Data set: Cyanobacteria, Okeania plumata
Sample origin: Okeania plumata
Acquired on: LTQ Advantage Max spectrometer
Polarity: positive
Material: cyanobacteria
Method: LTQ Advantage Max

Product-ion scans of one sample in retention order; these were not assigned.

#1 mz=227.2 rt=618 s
strong (>30%): 199.0 182.0 85.8
medium (5-30%): 154.0
weak (<5%): 209.0 195.1 170.9 68.8

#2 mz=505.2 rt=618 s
strong (>30%): 496.2 487.2 486.2 482.6 374.0
medium (5-30%): 495.5 488.2 483.5 477.2 476.2 473.5 472.0 470.0 466.3 461.1 459.3 449.7 446.6 445.1 442.8 438.4 431.8 425.6 392.0 390.1 384.7 371.9 356.0 341.8 339.8 334.3 329.7 295.0 260.9 245.2 243.0

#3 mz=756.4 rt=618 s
strong (>30%): 738.1 737.3 639.2 637.1 609.2 572.3
medium (5-30%): 741.0 740.1 739.0 724.3 723.4 721.3 720.1 719.5 714.0 712.2 711.1 697.5 693.3 666.4 657.3 651.2 641.2 640.3 625.3 608.3 595.2 594.2 584.2 581.5 530.2 528.2 510.1 508.2 507.6 471.3

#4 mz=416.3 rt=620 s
strong (>30%): 398.1 317.1 294.1
medium (5-30%): 407.0 399.1 372.2 370.2 357.5 299.1 293.0 289.2 285.0 275.2 271.2
weak (<5%): 408.5 402.1 400.9 399.9 395.1 388.1 386.4 381.1 380.1 373.2 371.5 358.9 320.3 319.3 300.8 284.2 269.0 264.7 256.2 229.0 227.6 166.0

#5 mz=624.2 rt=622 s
strong (>30%): 615.5 614.6 606.3 605.5 579.7 562.4 509.3
medium (5-30%): 612.0 607.1 604.4 602.3 592.8 592.1 591.1 588.4 587.6 586.3 580.4 578.5 566.4 557.4 556.7 548.2 542.9 519.1 508.1 502.3 495.2 493.2 492.2 491.3 490.1 476.2 475.1 461.5 380.4

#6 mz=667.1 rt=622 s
strong (>30%): 649.3 648.2 634.4 622.2 552.2
medium (5-30%): 657.1 654.8 651.5 650.5 646.1 637.8 636.2 635.3 631.2 630.5 629.5 626.9 623.1 620.9 609.8 604.8 600.5 599.6 596.2 595.4 575.2 568.4 554.2 551.1 535.6 501.1 494.7 483.0 479.9 463.9 434.0

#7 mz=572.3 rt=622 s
strong (>30%): 563.2 554.2 553.5 540.4 528.2 441.1 440.2
medium (5-30%): 562.6 561.8 557.3 556.4 555.2 549.5 535.5 527.1 518.4 514.6 508.1 491.2 483.1 458.3 457.3 456.2 455.0 452.9 439.1 428.3 424.3 412.3 411.3 410.2 407.2 406.0 360.1 342.1 328.0

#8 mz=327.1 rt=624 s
strong (>30%): 317.6 309.9 308.9 298.8 290.0 250.2 233.0
medium (5-30%): 327.0 321.5 315.0 311.6 304.3 296.3 294.6 291.1 283.1 282.1 281.4 270.3 269.3 268.1 267.3 265.2 260.3 258.1 256.9 255.7 250.9 246.5 245.2 230.6 224.4 222.0 215.2 209.9 129.2

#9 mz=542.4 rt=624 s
strong (>30%): 533.4 524.2 427.0
medium (5-30%): 532.5 527.8 525.4 519.5 512.4 509.9 506.0 503.9 501.1 498.3 497.1 496.2 491.4 483.2 477.2 476.1 470.9 470.1 468.1 461.4 453.0 443.5 425.2 411.1 409.1 396.3 395.2 378.1 351.6 342.2 340.1 316.2 313.9

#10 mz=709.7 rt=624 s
strong (>30%): 692.4 691.3 665.3
medium (5-30%): 700.7 699.7 696.9 693.6 690.6 686.9 677.4 676.0 674.6 672.9 666.1 664.7 663.8 655.1 653.6 644.4 633.3 632.5 629.3 628.2 627.2 610.3 609.5 597.3 595.1 592.9 578.1 577.2 561.1 551.7 546.8 544.1 525.6

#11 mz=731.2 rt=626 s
strong (>30%): 714.6 713.2 712.2 699.2 599.0 583.0
medium (5-30%): 721.8 715.8 708.8 701.3 698.1 695.1 694.3 687.3 685.5 670.6 668.2 665.9 655.1 641.0 639.7 625.1 624.1 615.4 600.0 584.1 581.9 581.0 569.4 556.1 555.3 485.9 473.3 470.0 469.1 468.3

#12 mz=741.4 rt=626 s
strong (>30%): 723.3 722.3
medium (5-30%): 733.0 727.0 725.2 724.4 720.3 719.6 710.4 709.4 708.4 696.6 687.1 683.7 680.3 678.4 676.1 674.6 669.7 666.3 651.4 636.2 628.5 627.3 626.3 625.3 619.1 609.2 607.8 606.8 594.3 593.4 579.4 578.3 576.3 528.1

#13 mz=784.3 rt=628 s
strong (>30%): 766.3 765.1 637.2 457.1
medium (5-30%): 775.3 774.5 767.6 762.4 761.0 752.5 751.5 748.0 747.3 746.0 740.2 739.1 737.1 727.5 724.1 719.7 719.0 702.4 701.4 669.2 665.3 652.3 651.2 646.0 636.4 632.2 572.1 554.2 537.3 524.1 519.8 443.1

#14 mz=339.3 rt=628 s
strong (>30%): 311.1 216.9
medium (5-30%): 321.0 312.0 293.1
weak (<5%): 330.4 329.6 328.5 322.1 317.8 312.7 307.0 303.0 294.1 283.3 277.1 251.1 241.8 226.1 218.1

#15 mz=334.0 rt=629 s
strong (>30%): 324.7 316.2 315.3
medium (5-30%): 325.8 320.0 319.0 317.2 310.9 306.3 305.3 303.0 302.3 301.4 298.1 292.2 291.2 289.2 288.1 284.3 275.2 261.5 260.0 259.3 220.9 220.1 193.2 175.2 169.8 151.9 115.9
weak (<5%): 256.5 231.4 179.0 178.0 177.2 141.0

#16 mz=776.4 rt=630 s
strong (>30%): 758.2 757.3 748.3 732.3 663.4
medium (5-30%): 766.5 759.9 759.0 753.9 745.8 744.9 744.1 739.3 736.1 719.7 714.9 713.9 711.3 710.0 707.9 701.1 694.3 670.9 661.0 658.8 644.1 643.0 628.2 627.4 620.1 618.3 614.4 613.5 610.9 572.1 459.8

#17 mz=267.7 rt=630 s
strong (>30%): 250.2 249.0 209.0 155.0
medium (5-30%): 259.0 258.0 253.2 252.4 245.3 240.2 239.1 237.3 235.2 231.8 226.0 225.0 222.2 220.0 219.0 212.4 207.1 201.4 197.0 194.1 193.0 189.1 187.4 182.2 177.6 171.2 166.1 154.3 148.2 140.1 130.9 130.0

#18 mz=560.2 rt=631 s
strong (>30%): 550.3 542.2 541.3 429.0 427.9
medium (5-30%): 551.8 551.1 543.1 538.4 532.3 528.3 527.3 524.1 516.2 515.4 514.2 501.1 500.4 497.7 494.2 491.8 485.8 476.9 471.2 446.3 441.1 426.9 413.1 411.1 404.6 401.2 400.0 399.1 396.7 388.3 339.2

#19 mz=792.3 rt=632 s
strong (>30%): 774.2 773.2 760.7 677.1 630.1
medium (5-30%): 782.8 781.8 777.6 775.6 767.8 759.2 755.2 748.4 747.2 746.3 738.1 734.3 732.3 726.5 721.4 720.5 719.2 709.4 702.4 692.4 678.1 676.0 660.3 659.0 658.1 629.1 626.3 604.0 590.8 580.6 563.0

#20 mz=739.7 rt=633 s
strong (>30%): 722.3 721.2 528.2
medium (5-30%): 729.7 723.4 720.6 718.5 712.8 709.1 708.1 707.2 696.3 695.4 694.8 694.0 689.4 685.2 680.2 678.2 677.3 676.4 665.3 658.8 658.1 649.8 627.4 609.9 609.1 608.3 593.5 592.8 578.4 556.0 554.0 509.4 495.2

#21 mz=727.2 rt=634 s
strong (>30%): 717.6 709.1 708.2 683.2 612.1 611.1
medium (5-30%): 715.4 710.3 704.3 696.4 695.3 694.4 691.0 689.9 686.5 682.0 672.9 652.4 646.4 644.9 640.4 638.1 627.0 618.2 613.1 596.2 595.1 593.1 580.4 563.9 562.5 554.0 540.1 498.2 467.2 383.2

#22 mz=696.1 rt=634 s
strong (>30%): 686.6 678.2 677.1 664.1
medium (5-30%): 687.3 682.0 679.2 675.0 673.5 670.0 664.8 663.1 659.2 654.7 652.2 651.0 645.1 635.4 628.1 625.7 606.2 596.9 582.4 580.1 564.3 550.0 548.5 534.5 533.8 533.0 532.4 530.1 504.1 500.5 484.0 449.3

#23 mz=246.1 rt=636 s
strong (>30%): 228.0 200.0 186.1
medium (5-30%): 237.4 229.2 227.2 202.1 176.1 131.9
weak (<5%): 235.8 230.4 225.7 219.2 218.0 209.5 203.1 187.1 185.4 181.9 178.0 176.9 175.2 173.9 171.9 164.9 163.1 132.6 121.0 104.7 85.8 83.8

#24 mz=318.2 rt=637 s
strong (>30%): 300.0 290.1
medium (5-30%): 309.7 309.0 301.1 289.3 282.8 265.1 210.7
weak (<5%): 318.2 313.9 306.0 303.4 302.3 295.8 294.0 288.1 286.0 274.0 273.1 272.2 267.7 262.0 258.0 252.3 246.2 243.5 242.1 230.1 228.8 213.8 195.0 192.7 170.9 167.0 166.1

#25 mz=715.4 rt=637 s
strong (>30%): 697.2 696.4 683.1 568.1
medium (5-30%): 706.1 698.3 693.4 692.1 687.7 684.1 682.1 678.2 674.8 672.2 671.2 670.5 661.1 655.8 650.4 648.6 642.1 640.7 607.4 601.4 600.5 599.5 598.8 595.3 584.2 583.2 565.3 553.3 504.1 488.0 469.1 455.3

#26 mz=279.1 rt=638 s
strong (>30%): 119.9
medium (5-30%): 260.9 233.1 220.9 204.8
weak (<5%): 269.5 264.0 262.1 251.3 250.6 249.0 247.2 246.6 242.9 237.1 221.5 219.8 217.1 212.6 204.1 166.0 148.8 141.0 131.8 86.0

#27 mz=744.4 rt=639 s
strong (>30%): 726.2 725.3 595.2
medium (5-30%): 735.5 734.7 728.4 727.2 722.1 720.7 713.0 712.0 710.8 708.3 707.4 700.3 699.3 685.3 684.4 678.7 671.3 655.0 639.4 631.8 629.3 626.9 613.0 612.1 599.3 596.3 594.0 583.2 577.2 532.8 525.4 482.3 473.2

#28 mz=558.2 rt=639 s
strong (>30%): 540.3 427.1 399.1
medium (5-30%): 549.1 539.6 522.5 512.1 440.8 426.4 425.5 360.1 328.0 314.1 228.9 201.0
weak (<5%): 548.3 546.0 541.4 535.9 527.4 526.4 521.2 517.1 514.4 513.2 505.4 496.4 484.6 483.5 469.4 451.5 429.1 424.4 416.8 382.2 214.9

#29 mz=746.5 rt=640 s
strong (>30%): 730.0 728.5 727.0
medium (5-30%): 736.9 735.6 730.8 727.7 722.9 719.3 715.4 714.3 713.5 711.2 710.2 707.4 702.1 691.8 683.3 681.2 679.4 664.7 660.3 649.2 631.2 623.0 615.2 614.1 599.4 598.4 596.2 584.4 582.1 578.4 577.4 568.4 482.7

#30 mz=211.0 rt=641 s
strong (>30%): 192.9
medium (5-30%): 196.0 188.1 183.1 175.0 169.1 132.9 122.9 110.8
weak (<5%): 210.9 208.0 202.9 198.7 194.2 179.7 178.7 174.4 166.7 165.2 164.6 158.3 156.6 154.7 150.9 149.1 141.0 131.0 130.0 129.0 124.8 113.0 109.0 94.9 85.8 82.8 81.0

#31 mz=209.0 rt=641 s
strong (>30%): 191.0 152.9 127.0 108.8
medium (5-30%): 199.7 193.9 180.9 173.1 167.0 165.2 163.1 148.8 139.0 134.9 123.0
weak (<5%): 208.8 205.6 202.6 191.7 186.4 182.0 179.1 177.1 152.3 150.9 146.9 145.1 136.7 132.9 130.8 123.9 121.0 100.0 98.8 96.8 82.9

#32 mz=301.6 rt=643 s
strong (>30%): 292.2 284.1 283.2
medium (5-30%): 295.6 285.2 274.3 273.3 270.2 267.3 265.8 256.2 255.3 247.2 243.3 242.2 241.1 240.3 237.7 233.0 230.0 214.4 212.0 187.8 186.3 181.6 165.7 161.9 159.1 158.0 151.8 142.9 137.0 116.0
weak (<5%): 294.9 259.3 223.0

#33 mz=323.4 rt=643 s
strong (>30%): 305.1
medium (5-30%): 306.1 291.1 277.0 251.0 232.9 180.9
weak (<5%): 323.6 321.4 317.6 314.7 313.9 301.8 300.3 295.2 287.1 280.9 280.0 279.2 278.3 268.7 266.8 263.0 253.2 252.0 235.1 224.1 219.3 210.1 209.2 206.9 201.7 193.0 189.8 167.0 162.9

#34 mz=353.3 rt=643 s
strong (>30%): 266.1 250.1
medium (5-30%): 335.2 321.2 309.1 293.9
weak (<5%): 344.2 343.6 336.1 332.7 325.2 323.9 319.7 318.8 308.4 307.2 303.1 293.3 291.2 263.6 253.1 252.2 251.1 239.9 236.9 220.1 209.1 207.1 194.0 187.6

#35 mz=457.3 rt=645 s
strong (>30%): 439.2 325.9
medium (5-30%): 448.8 447.9 442.9 441.2 440.1 431.0 428.5 427.3 425.1 422.5 421.3 413.1 408.6 407.3 397.2 395.2 393.1 389.3 383.2 374.3 368.2 367.4 344.1 343.1 314.1 311.1 310.2 309.6 299.2 281.0 261.0 226.9 213.1 196.9

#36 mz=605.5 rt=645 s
strong (>30%): 587.2
medium (5-30%): 596.6 595.9 593.8 589.6 588.5 586.4 576.3 574.2 572.8 569.1 562.1 561.2 560.2 559.0 555.0 551.6 547.7 545.3 543.1 540.6 539.4 530.8 529.5 525.8 484.3 483.1 474.2 445.6 443.4 440.3 426.1 417.1 361.5 344.9 242.8

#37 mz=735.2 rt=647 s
strong (>30%): 717.2 716.5 703.3
medium (5-30%): 726.1 725.2 719.2 718.1 715.9 704.3 702.2 699.4 694.7 691.4 690.5 677.0 675.4 672.0 670.1 668.9 663.4 662.3 660.6 647.2 644.5 635.0 621.2 620.1 603.6 587.8 573.3 572.2 570.3 537.0 530.0 507.2 492.1

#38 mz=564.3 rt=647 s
strong (>30%): 497.6
medium (5-30%): 555.6 554.5 553.1 552.4 546.2 545.3 532.1 528.6 524.2 520.1 519.3 518.2 514.2 502.2 451.5 449.1 401.3 399.0 398.3 385.2
weak (<5%): 542.1 535.8 529.6 527.7 507.3 504.9 498.5 482.3 464.7 463.0 452.3 450.4 433.4 432.8 354.4

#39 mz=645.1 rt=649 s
strong (>30%): 627.2 626.2 613.2
medium (5-30%): 635.4 633.7 630.6 629.2 628.4 622.1 615.8 615.1 612.1 606.7 604.5 601.3 600.4 599.0 591.4 585.3 582.2 576.2 544.0 542.9 530.3 529.3 514.1 513.1 512.3 511.3 501.3 499.3 497.1 495.1 494.1 486.3 483.3

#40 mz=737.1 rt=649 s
strong (>30%): 719.3 718.6 718.0 692.0 605.1 571.2
medium (5-30%): 727.9 726.8 724.3 720.4 713.6 705.2 703.9 701.8 701.0 693.3 687.4 679.5 675.5 656.5 654.5 638.2 636.1 623.5 621.8 621.0 603.8 590.2 588.4 574.2 573.5 554.2 552.9 535.6 519.8 490.1
